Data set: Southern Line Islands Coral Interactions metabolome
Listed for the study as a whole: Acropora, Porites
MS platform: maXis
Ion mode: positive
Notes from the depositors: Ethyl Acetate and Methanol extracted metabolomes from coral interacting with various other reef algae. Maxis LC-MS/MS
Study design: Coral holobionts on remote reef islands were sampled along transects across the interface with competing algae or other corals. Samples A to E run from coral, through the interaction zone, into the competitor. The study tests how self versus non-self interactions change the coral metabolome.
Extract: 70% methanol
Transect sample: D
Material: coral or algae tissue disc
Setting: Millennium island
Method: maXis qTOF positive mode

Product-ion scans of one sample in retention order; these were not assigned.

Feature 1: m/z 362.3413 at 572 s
+++ (>40%): 158.964 | ++ (10-40%): 91.956, 95.087, 99.078, 111.098, 124.966, 136.062, 137.055, 151.076, 158.853, 163.113, 166.145, 171.117, 177.094, 184.889, 189.124, 196.120, 223.083, 226.959, 235.176, 251.085, 251.123, 259.220, 275.157, 277.172, 278.166, 285.151, 289.266, 291.124, 293.103, 303.187, 304.161, 306.168, 316.159, 345.194, 360.314

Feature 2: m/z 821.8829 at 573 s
+++ (>40%): 482.528 | ++ (10-40%): 483.533, 484.540 | + (<10%): 140.021, 162.994, 226.948, 230.148, 254.270, 280.784, 293.168, 339.361, 341.167, 349.166, 355.370, 360.117, 375.237, 397.146, 401.298, 415.151, 417.104, 425.229, 446.872, 447.327, 452.518, 453.503, 466.534, 477.299, 480.509, 481.515, 487.411, 510.558, 544.351, 571.137, 634.416, 696.462, 819.352

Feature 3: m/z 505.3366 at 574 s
+++ (>40%): 503.400, 505.332 | ++ (10-40%): 98.107, 152.044, 153.141, 161.015, 188.003, 235.139, 237.114, 258.836, 277.177, 298.302, 300.903, 305.158, 317.140, 324.324, 325.366, 347.260, 371.340, 403.242, 415.350, 421.306, 443.360, 443.396, 445.289, 447.268, 462.794, 469.433, 475.372, 478.546, 490.537, 502.352, 502.405, 502.500, 503.273, 503.320

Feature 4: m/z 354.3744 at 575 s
+++ (>40%): 158.151, 284.293 | ++ (10-40%): 96.095, 97.063, 111.096, 121.100, 130.081, 137.099, 145.041, 151.152, 158.966, 159.114, 167.061, 171.096, 180.174, 207.127, 214.134, 219.105, 229.119, 237.105, 246.179, 251.138, 252.167, 255.290, 266.272, 267.261, 284.334, 285.298, 287.130, 287.164, 300.288, 313.316, 314.342, 339.328, 352.207, 352.240

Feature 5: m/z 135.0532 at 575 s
+++ (>40%): 121.089 | ++ (10-40%): 94.063, 106.065, 107.074, 119.055, 120.077, 122.095

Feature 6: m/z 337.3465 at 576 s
+++ (>40%): 88.075, 93.012, 95.087, 96.085, 103.112, 107.087, 109.101, 123.038, 123.120, 125.097, 127.149, 128.112, 135.003, 137.141, 158.149, 159.117, 181.157, 186.220, 214.216, 225.139, 237.109, 237.204, 242.239, 248.252, 270.231, 270.276, 270.309, 273.213, 279.163, 292.205, 310.298, 320.036, 321.326, 325.195, 335.151, 335.216

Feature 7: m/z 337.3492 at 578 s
+++ (>40%): 62.973, 95.084, 97.115, 107.091, 123.042, 128.107, 135.116, 142.123, 149.131, 175.122, 182.187, 219.092, 277.172, 335.170 | ++ (10-40%): 96.090, 111.078, 121.103, 129.103, 164.926, 211.901, 223.096, 295.177, 335.224

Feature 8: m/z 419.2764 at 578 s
+++ (>40%): 417.250, 417.374, 419.278 | ++ (10-40%): 86.879, 109.104, 111.044, 137.093, 137.130, 151.143, 153.055, 166.998, 175.174, 182.967, 190.100, 198.991, 207.125, 212.185, 219.103, 235.124, 258.113, 275.153, 277.129, 280.922, 307.193, 315.195, 317.170, 317.209, 318.170, 321.248, 329.213, 349.159, 357.239, 361.272, 385.193, 401.268, 417.297

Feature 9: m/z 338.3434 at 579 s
+++ (>40%): 107.084, 111.046, 150.117, 226.255, 336.150, 336.201, 338.342 | ++ (10-40%): 91.053, 105.078, 107.109, 109.100, 111.082, 113.060, 122.883, 125.097, 128.107, 135.003, 143.078, 155.105, 161.132, 177.081, 198.093, 223.066, 224.134, 284.285, 298.083

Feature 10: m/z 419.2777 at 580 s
+++ (>40%): 419.272 | ++ (10-40%): 107.084, 130.024, 165.125, 175.071, 193.766, 197.080, 210.097, 215.103, 252.127, 261.140, 267.121, 277.175, 284.180, 284.711, 289.259, 293.131, 301.214, 303.200, 317.158, 319.132, 319.238, 321.126, 331.252, 348.184, 350.197, 351.180, 355.179, 361.241, 363.180, 363.210, 371.255, 376.183, 402.232, 417.260, 417.289

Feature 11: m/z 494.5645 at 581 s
+++ (>40%): 494.564 | ++ (10-40%): 109.100, 123.040, 137.102, 151.114, 158.969, 173.086, 180.113, 183.001, 190.871, 191.182, 205.044, 226.947, 235.127, 240.263, 242.286, 243.287, 244.266, 261.069, 263.122, 270.307, 270.332, 271.308, 272.890, 282.324, 315.204, 331.339, 345.223, 362.259, 377.361, 393.258, 417.288, 436.366, 478.363, 478.492, 492.532

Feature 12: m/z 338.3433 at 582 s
+++ (>40%): 149.135, 338.344 | ++ (10-40%): 48.968, 97.065, 97.103, 123.040, 123.077, 123.119, 128.100, 135.116, 136.083, 191.069, 247.170, 254.280, 268.124, 280.305, 282.137, 285.167, 296.293, 320.338 | + (<10%): 279.156
